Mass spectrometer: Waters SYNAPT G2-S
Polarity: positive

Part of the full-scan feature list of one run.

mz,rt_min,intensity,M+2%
243.044,1.83,2.1e3,-
140.070,1.83,2.1e3,-
167.081,1.83,1.3e3,-
149.071,1.83,1.1e3,-
254.101,1.89,2.3e3,-
193.097,1.89,2.3e3,-
182.118,1.89,2.0e3,-
241.068,1.89,1.6e3,-
264.123,1.89,1.5e3,-
113.060,1.89,1.5e3,-
292.119,1.97,2.3e3,-
299.108,1.97,2.2e3,-
234.077,1.97,2.2e3,-
216.067,1.97,2.1e3,-
215.139,1.97,1.9e3,-
413.103,1.97,1.7e3,-
237.088,1.97,1.7e3,-
257.099,1.97,1.5e3,-
293.112,1.97,1.5e3,-
212.127,1.97,1.2e3,-
278.139,1.97,1.2e3,-
145.064,2.03,2.3e3,-
236.128,2.03,2.1e3,-
216.102,2.03,2.0e3,-
306.135,2.03,1.7e3,-
168.081,2.03,1.5e3,-
316.083,2.03,1.3e3,-
249.121,2.11,2.2e3,-
345.115,2.11,2.0e3,-
191.082,2.11,1.9e3,-
183.064,2.11,1.8e3,-
208.133,2.11,1.7e3,-
304.117,2.11,1.6e3,-
415.121,2.11,1.2e3,-
369.115,2.11,1.1e3,-
163.039,2.17,2.3e3,-
357.115,2.17,2.3e3,-
128.062,2.17,1.3e3,-
280.117,2.17,1.2e3,-
135.081,2.25,2.3e3,-
441.173,2.25,2.0e3,-
121.065,2.25,1.8e3,-
133.065,2.25,1.7e3,-
161.096,2.25,1.6e3,-
382.114,2.25,1.5e3,-
159.117,2.25,1.4e3,-
205.122,2.25,1.3e3,-
415.156,2.25,1.1e3,-
147.117,2.31,1.1e3,-
199.096,2.45,2.2e3,-
183.101,2.45,1.8e3,-
471.219,2.45,1.5e3,-
249.074,2.45,1.5e3,-
181.086,2.51,2.3e3,-
249.146,2.51,2.3e3,-
305.098,2.51,2.0e3,-
253.105,2.51,1.8e3,-
189.091,2.51,1.7e3,-
323.146,2.51,8.5e2,-
279.120,2.51,8.3e2,-
373.147,2.59,2.3e3,-
291.121,2.59,1.8e3,-
263.127,2.59,1.4e3,-
245.079,2.59,1.2e3,-
203.070,2.59,1.1e3,-
237.110,2.59,1.1e3,-
296.152,2.59,9.7e2,-
231.101,2.59,9.2e2,-
288.123,2.59,7.1e2,-
291.084,2.59,6.7e2,-
263.089,2.65,2.3e3,-
148.039,2.65,2.0e3,-
281.135,2.65,1.4e3,-
465.172,2.65,1.2e3,-
399.163,2.65,1.1e3,-
180.102,2.65,1.0e3,-
217.085,2.65,7.2e2,-
243.111,2.73,1.6e3,-
139.076,2.73,1.6e3,-
280.116,2.73,1.3e3,-
332.113,2.73,9.0e2,-
301.122,2.73,5.2e2,-
173.096,2.79,2.1e3,-
163.112,2.79,1.8e3,-
297.144,2.79,1.5e3,-
175.112,2.79,1.5e3,-
194.002,2.79,1.2e3,-
159.081,2.79,6.3e2,-
209.154,2.85,1.3e3,-
203.107,2.85,1.2e3,-
231.064,2.85,1.1e3,-
217.122,2.85,9.4e2,-
195.101,2.85,6.9e2,-
143.086,2.85,6.4e2,-
421.146,2.93,1.7e3,-
239.125,2.93,1.5e3,-
297.131,2.93,1.4e3,-
161.132,2.93,1.3e3,-
240.123,2.99,2.1e3,-
175.148,2.99,1.0e3,-
429.173,2.99,7.2e2,-
357.186,2.99,6.0e2,-
469.202,2.99,6.0e2,-
278.137,3.07,2.0e3,-
359.130,3.07,1.9e3,-
421.108,3.07,1.3e3,-
187.125,3.07,1.3e3,-
297.165,3.07,1.0e3,-
307.152,3.07,9.3e2,-
337.162,3.07,8.6e2,-
309.168,3.07,6.4e2,-
396.167,3.13,1.4e3,-
314.138,3.13,1.2e3,-
455.224,3.13,1.1e3,-
293.172,3.13,9.9e2,-
409.150,3.13,8.5e2,-
131.049,3.13,7.8e2,-
272.090,3.13,7.4e2,-
286.108,3.21,2.0e3,-
179.107,3.21,2.0e3,-
269.149,3.21,2.0e3,-
295.186,3.21,1.3e3,-
195.065,3.21,1.2e3,-
332.152,3.21,1.0e3,-
275.127,3.21,9.5e2,-
291.156,3.21,9.3e2,-
313.161,3.21,8.4e2,-
348.146,3.21,8.0e2,-
152.071,3.21,7.6e2,-
313.108,3.21,7.5e2,-
150.091,3.26,1.9e3,-
223.061,3.26,1.0e3,-
204.065,3.26,6.2e2,-
187.112,3.32,1.9e3,-
193.122,3.32,1.7e3,-
173.132,3.32,1.5e3,-
123.116,3.32,1.1e3,-
449.138,3.32,1.0e3,-
302.097,3.32,6.0e2,-
132.081,3.32,4.9e2,-
183.116,3.32,3.5e2,-
188.071,3.40,2.3e3,-
165.055,3.40,1.9e3,-
253.105,3.40,1.9e3,-
473.197,3.40,1.2e3,-
136.931,3.40,1.1e3,-
409.145,3.40,4.4e2,-
425.135,3.40,3.8e2,-
259.095,3.46,2.1e3,-
229.141,3.46,1.4e3,-
291.121,3.46,1.1e3,-
371.167,3.46,6.3e2,-
414.266,3.46,6.3e2,-
233.081,3.46,5.5e2,-
303.072,3.46,4.0e2,-
429.184,3.54,1.7e3,-
469.176,3.54,1.6e3,-
423.130,3.54,1.5e3,-
109.101,3.54,1.3e3,-
125.096,3.54,1.1e3,-
447.194,3.54,1.0e3,-
207.111,3.54,5.1e2,-
445.167,3.54,5.0e2,-
192.948,3.54,3.7e2,-
411.199,3.60,1.6e3,-
325.055,3.60,4.5e2,-
225.043,3.68,2.2e3,-
401.139,3.68,1.1e3,-
264.122,3.68,7.0e2,-
305.135,3.74,1.7e3,-
365.119,3.74,1.5e3,-
225.052,3.74,1.3e3,-
261.110,3.74,1.3e3,-
326.138,3.74,8.1e2,-
257.118,3.74,3.6e2,-
167.056,3.74,2.5e2,-
307.115,3.79,2.1e3,-
258.110,3.79,1.6e3,-
499.114,3.79,1.2e3,-
273.076,3.79,1.1e3,-
307.150,3.79,7.3e2,-
505.130,3.79,6.0e2,-
301.158,3.79,5.2e2,-
235.097,3.79,5.0e2,-
156.042,3.79,4.1e2,-
285.075,3.79,3.0e2,-
165.055,3.87,1.6e3,-
507.239,3.87,9.4e2,-
429.171,3.87,7.0e2,-
263.089,3.93,2.3e3,-
317.100,3.93,2.0e3,-
233.116,3.93,1.9e3,-
313.161,3.93,1.6e3,-
223.096,3.93,1.5e3,-
497.126,3.93,1.4e3,-
405.114,3.93,9.3e2,-
167.917,3.93,8.1e2,-
147.081,3.93,7.5e2,-
304.117,3.93,7.1e2,-
250.900,3.93,6.2e2,-
